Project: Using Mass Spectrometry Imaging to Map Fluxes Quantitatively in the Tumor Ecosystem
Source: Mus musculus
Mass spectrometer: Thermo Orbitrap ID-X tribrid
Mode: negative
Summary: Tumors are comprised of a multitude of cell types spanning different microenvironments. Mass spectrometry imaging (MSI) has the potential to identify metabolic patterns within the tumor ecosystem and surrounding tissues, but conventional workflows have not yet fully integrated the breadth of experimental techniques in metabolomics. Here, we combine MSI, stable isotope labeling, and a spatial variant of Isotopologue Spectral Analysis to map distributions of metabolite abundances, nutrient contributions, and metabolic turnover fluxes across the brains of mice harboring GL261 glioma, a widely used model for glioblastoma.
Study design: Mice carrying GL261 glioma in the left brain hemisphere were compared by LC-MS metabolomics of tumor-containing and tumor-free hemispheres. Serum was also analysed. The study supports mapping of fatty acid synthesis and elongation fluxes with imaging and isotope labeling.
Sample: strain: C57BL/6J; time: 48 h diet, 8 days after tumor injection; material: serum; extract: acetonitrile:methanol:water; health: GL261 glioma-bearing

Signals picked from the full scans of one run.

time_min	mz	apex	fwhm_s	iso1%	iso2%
5.08	168.029	1.9e4	8	-	-
5.08	224.982	1.8e4	23	-	-
5.08	224.983	1.6e4	10	-	-
5.08	173.082	8.1e3	17	-	-
5.08	110.976	4.7e3	14	-	-
5.08	168.989	4.3e3	23	-	-
5.08	75.009	4.1e3	40	-	-
5.08	378.110	4.0e3	10	-	-
5.08	239.004	3.6e3	8	-	-
5.08	216.018	3.3e3	8	-	-
5.08	89.027	2.9e3	51	-	-
5.11	167.018	4.7e4	12	-	-
5.11	167.027	3.7e4	10	12	17
5.11	197.810	2.3e4	27	-	-
5.11	195.813	1.5e4	38	-	-
5.11	149.046	8.6e3	6	-	-
5.11	199.807	8.4e3	38	-	-
5.11	190.051	6.0e3	12	-	-
5.11	230.019	5.0e3	8	-	-
5.11	185.076	4.7e3	25	-	-
5.11	135.032	4.1e3	8	-	-
5.11	96.020	3.2e3	8	-	-
5.11	184.984	3.1e3	29	-	-
5.15	357.033	7.7e4	10	21	-
5.15	114.058	1.7e4	19	-	-
5.15	189.005	9.5e3	8	-	-
5.15	95.952	6.6e3	15	-	-
5.15	77.970	5.2e3	19	-	-
5.15	173.084	4.7e3	19	-	-
5.15	143.109	4.5e3	10	-	-
5.15	444.961	3.5e3	8	-	-
5.15	167.090	2.8e3	10	-	-
5.18	125.900	1.3e5	8	-	-
5.18	189.003	2.8e4	8	-	-
5.18	230.017	1.1e4	12	-	-
5.18	245.114	8.0e3	8	-	-
5.18	96.978	6.8e3	10	-	-
5.18	92.037	6.6e3	17	-	-
5.18	522.940	6.6e3	6	-	-
5.18	504.930	5.0e3	8	-	-
5.18	247.121	4.3e3	8	-	-
5.18	112.989	4.0e3	23	-	-
5.18	185.157	3.5e3	47	-	-
5.18	171.066	3.0e3	21	-	-
5.18	242.221	2.9e3	45	-	-
5.21	340.987	1.6e4	8	-	-
5.21	261.002	1.1e4	27	-	-
5.21	223.799	1.0e4	21	-	-
5.21	362.970	8.7e3	10	-	-
5.21	221.801	8.6e3	13	-	-
5.21	228.088	7.4e3	15	-	-
5.21	145.051	6.2e3	59	-	-
5.21	341.147	5.8e3	8	-	-
5.21	228.090	4.9e3	13	-	-
5.21	257.992	4.7e3	25	-	-
5.21	225.796	4.5e3	32	-	-
5.21	224.985	4.4e3	34	-	-
5.21	225.798	4.3e3	23	-	-
5.21	221.803	4.3e3	32	-	-
5.21	255.985	3.7e3	27	-	-
5.21	179.058	3.5e3	15	-	-
5.21	158.079	3.3e3	72	-	-
5.21	73.030	2.9e3	17	-	-
5.25	96.978	3.7e4	19	-	-
5.25	194.940	2.3e4	11	-	-
5.25	245.046	2.1e4	11	-	-
5.25	245.044	2.0e4	11	-	-
5.25	248.054	1.7e4	8	-	-
5.25	248.056	1.3e4	11	-	-
5.25	414.877	1.0e4	21	-	-
5.25	251.064	9.6e3	8	-	-
5.25	156.945	9.0e3	17	-	-
5.25	118.994	8.6e3	25	-	-
5.25	78.967	5.2e3	65	-	-
5.25	254.018	4.1e3	30	-	-
5.25	260.036	3.9e3	19	-	-
5.25	134.973	3.5e3	8	-	-
5.25	300.040	3.4e3	11	-	-
5.29	166.055	1.4e5	17	2	-
5.29	232.926	1.1e5	11	-	-
5.29	256.238	1.1e5	53	-	-
5.29	292.893	4.5e4	11	-	-
5.29	282.085	2.7e4	11	9	-
5.29	310.903	2.7e4	11	-	-
5.29	155.947	2.2e4	13	-	-
5.29	173.958	1.9e4	13	-	-
5.29	474.844	1.7e4	15	-	-
5.29	194.942	1.4e4	13	-	-
5.29	194.906	1.2e4	21	-	-
5.29	396.866	9.7e3	23	33	-
5.29	223.800	7.4e3	28	-	-
5.29	370.869	6.9e3	13	-	-
5.29	176.929	6.7e3	13	-	-
5.29	135.974	6.6e3	51	-	-
5.29	233.924	6.2e3	15	-	-
5.29	293.891	5.8e3	9	-	-
5.29	332.885	5.0e3	11	-	-
5.29	80.966	4.7e3	17	-	-
5.29	335.903	4.3e3	17	-	-
5.29	313.931	3.9e3	17	-	-
